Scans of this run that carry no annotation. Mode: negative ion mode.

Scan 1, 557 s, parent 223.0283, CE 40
61.9885:71 74.9909:239 75.9902:73 93.0013:51 102.9027:32 149.0098:55 150.0099:120 201.0715:344 202.0788:991 202.9786:29 203.0871:999 207.9965:77 214.9589:30

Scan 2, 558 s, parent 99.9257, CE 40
56.3989:26 83.0928:25 99.9258:999

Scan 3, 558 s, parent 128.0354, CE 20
68.9560:43 105.8705:40 128.0354:999

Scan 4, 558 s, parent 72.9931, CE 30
73.0295:999

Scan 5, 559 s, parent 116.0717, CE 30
99.9259:999 116.0719:262

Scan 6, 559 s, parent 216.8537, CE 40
59.0138:102 61.9884:22 73.9986:14 84.0048:16 99.9261:48 116.9286:822 174.9930:16 199.8270:24 199.8512:999 201.0713:158 202.0788:441 202.1031:23 203.0871:404 216.8540:724

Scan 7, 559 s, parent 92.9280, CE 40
65.0145:999 66.0097:590 92.9281:591

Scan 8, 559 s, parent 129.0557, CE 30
50.8958:427 58.0491:371 129.0559:999

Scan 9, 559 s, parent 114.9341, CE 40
84.9387:20 97.9314:211 99.9258:22 114.9341:999

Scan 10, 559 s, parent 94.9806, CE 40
76.9700:999 94.9806:771

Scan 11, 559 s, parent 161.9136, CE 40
66.0099:35 115.9208:999 116.9285:23 117.9287:259 120.0323:29 143.9259:67 161.9143:228

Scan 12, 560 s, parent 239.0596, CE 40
59.0138:49 74.9907:79 91.0219:76 93.0013:32 115.9209:36 116.9285:159 142.9251:29 149.0097:45 194.9056:118 201.0714:96 202.0788:325 203.0865:335 223.0283:999 223.0564:23

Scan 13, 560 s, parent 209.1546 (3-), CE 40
58.4631:30 58.6071:31 69.9762:28 71.9173:30 87.8745:28 97.6633:28 99.9260:56 134.8946:56 201.0720:261 202.0788:999 202.9786:41 203.0868:932 209.1548:641 503.6726:31

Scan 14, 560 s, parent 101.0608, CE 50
61.3500:28 61.3844:27 78.5134:27 101.0608:999

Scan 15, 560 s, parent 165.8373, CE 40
79.9575:130 85.0178:72 165.8373:999

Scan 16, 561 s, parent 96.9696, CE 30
77.9742:112 78.9592:999 78.9664:162 96.9698:599

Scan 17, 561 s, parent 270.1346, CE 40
138.0685:44 139.0764:63 183.0679:34 201.0710:362 202.0788:999 203.0870:918 270.1360:109

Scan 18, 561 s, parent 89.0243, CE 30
56.7771:70 89.0244:999

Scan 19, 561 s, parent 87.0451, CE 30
52.3380:172 84.6697:157 87.0451:999

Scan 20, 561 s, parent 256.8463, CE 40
75.0146:24 116.9286:999 183.1392:24 195.0420:30 201.0714:234 202.0788:816 203.0868:727 238.9499:34

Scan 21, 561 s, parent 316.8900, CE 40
59.0138:46 116.9287:904 149.0001:37 176.8951:81 194.9059:209 201.0715:433 202.0788:999 202.9799:37 203.0871:877 229.1605:202 272.8877:40 273.1505:62 298.8800:57 310.1480:38

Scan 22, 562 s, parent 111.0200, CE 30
63.1095:228 69.0839:266 70.2568:249 78.5319:218 80.4336:273 93.5272:228 98.7239:248 111.0206:999

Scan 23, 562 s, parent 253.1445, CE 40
150.8497:32 201.0715:235 202.0788:999 203.0874:983 209.1557:215 218.8629:35

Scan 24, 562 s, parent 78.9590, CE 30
52.4705:143 58.2200:132 78.9589:999

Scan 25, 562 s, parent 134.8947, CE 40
66.0098:19 93.0206:12 99.9258:47 108.0315:12 134.8947:999

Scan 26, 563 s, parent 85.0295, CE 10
57.9934:121 85.0296:999

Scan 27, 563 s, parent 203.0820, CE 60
59.0141:107 84.0634:109 100.9269:153 117.9289:183 201.0712:999

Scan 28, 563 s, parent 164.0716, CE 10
63.0264:334 164.0715:999

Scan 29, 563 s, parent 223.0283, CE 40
61.9883:86 74.9906:131 75.9900:84 93.0009:72 94.0009:38 135.8726:36 149.0096:75 150.0103:103 201.0717:288 202.0560:56 202.0788:959 203.0867:999 207.9976:96

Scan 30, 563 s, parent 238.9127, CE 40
59.0140:49 74.9908:68 91.0224:84 93.0019:30 115.9211:42 116.9287:189 142.9254:45 149.0099:40 194.9060:113 201.0718:88 202.0788:290 203.0868:308 223.0285:999 238.9149:39

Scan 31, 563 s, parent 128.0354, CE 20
54.2547:52 62.7209:46 77.4697:53 95.5183:45 110.0798:51 128.0353:999

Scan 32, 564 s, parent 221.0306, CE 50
59.0139:234 59.0578:47 62.0604:44 87.0160:43 115.9208:68 138.9108:88 156.9210:412 178.9837:65 201.0707:393 202.0788:999 203.0872:983 221.0320:52

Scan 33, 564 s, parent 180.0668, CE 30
59.9676:981 61.9890:999 94.8765:948 98.8739:992 116.9224:893

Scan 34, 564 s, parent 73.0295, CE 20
51.5315:999 51.9089:987

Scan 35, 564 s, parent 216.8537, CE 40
59.0139:143 60.0330:12 61.9884:33 99.9262:42 116.9286:690 174.9929:20 199.8273:30 199.8511:999 199.8753:30 201.0714:110 202.0560:22 202.0788:324 203.0869:331 216.8538:639

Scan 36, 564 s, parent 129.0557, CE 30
73.4316:266 126.4949:319 129.0558:999

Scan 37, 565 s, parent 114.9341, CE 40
84.9387:20 97.9314:203 99.9259:29 114.9342:999

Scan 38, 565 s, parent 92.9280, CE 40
63.0751:55 65.0145:999 66.0098:703 92.9281:462

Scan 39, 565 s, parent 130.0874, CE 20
50.9945:35 55.3323:33 63.2797:36 121.8965:31 130.0874:999

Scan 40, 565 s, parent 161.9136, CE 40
59.9811:21 66.0098:22 99.9258:26 115.9208:999 117.9289:308 120.0320:30 143.9257:66 161.9140:214

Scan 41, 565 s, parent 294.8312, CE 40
116.9292:183 135.8262:42 160.0310:41 176.8957:48 194.9079:59 201.0720:332 202.0788:998 202.9793:55 203.0869:999 259.8186:112 276.8206:358 294.8322:91

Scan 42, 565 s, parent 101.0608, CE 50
52.9008:26 101.0608:999

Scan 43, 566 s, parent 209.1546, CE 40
99.9261:108 134.8952:115 141.1874:35 201.0713:299 202.0585:22 202.0788:999 203.0870:919 209.1547:563

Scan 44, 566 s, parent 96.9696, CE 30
78.9593:999 78.9655:181 96.9698:625

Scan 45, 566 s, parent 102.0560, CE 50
56.6198:999

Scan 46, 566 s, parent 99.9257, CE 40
61.5618:28 62.3145:24 65.4391:24 70.6887:25 77.3695:26 99.9257:999

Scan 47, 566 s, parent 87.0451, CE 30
58.9496:110 61.0629:96 64.0503:109 67.9442:94 68.9522:103 69.8893:103 71.0268:121 75.9151:104 78.9295:97 81.9186:94 87.0452:999

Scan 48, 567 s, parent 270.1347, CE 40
139.0771:57 201.0308:38 201.0714:262 202.0788:985 203.0864:999 207.1028:51 218.1134:40 270.1349:109

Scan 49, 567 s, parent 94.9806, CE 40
63.9679:26 76.9700:999 94.9805:743

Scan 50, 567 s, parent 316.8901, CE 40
116.9286:999 176.8961:89 194.9058:179 201.0714:265 202.0788:839 203.0866:769 229.1583:241 273.1500:53

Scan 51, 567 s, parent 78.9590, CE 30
53.4454:150 78.9591:999

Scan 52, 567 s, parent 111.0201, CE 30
111.0004:290 111.0112:318 111.0204:999 111.0315:731

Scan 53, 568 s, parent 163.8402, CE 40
68.0138:58 117.9190:66 163.8402:999

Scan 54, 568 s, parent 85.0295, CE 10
84.9511:85 84.9907:532 85.0044:999 85.0294:314

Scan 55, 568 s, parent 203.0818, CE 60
58.0148:108 59.0140:196 100.9263:182 117.9291:337 201.0714:999

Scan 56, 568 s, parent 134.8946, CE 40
66.0098:20 93.0207:9 99.9258:45 108.0315:10 134.8947:999

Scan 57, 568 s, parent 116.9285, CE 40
66.0101:25 74.0245:21 90.0098:145 100.9259:999 116.9286:26

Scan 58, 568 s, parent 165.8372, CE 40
53.9599:55 79.9577:121 83.9293:56 165.8376:999

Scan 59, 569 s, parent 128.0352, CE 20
54.5622:44 63.5220:48 105.5303:44 125.3802:40 128.0354:999

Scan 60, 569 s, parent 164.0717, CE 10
128.1077:541 164.0714:999

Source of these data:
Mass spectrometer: Thermo Orbitrap Exploris 120
This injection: run type: pooled QC; material: Colon; chromatography: HILIC; Atlantis Premier BEH Z-HILIC Column (2.1 × 100 mm, 1.7 μm)
Project: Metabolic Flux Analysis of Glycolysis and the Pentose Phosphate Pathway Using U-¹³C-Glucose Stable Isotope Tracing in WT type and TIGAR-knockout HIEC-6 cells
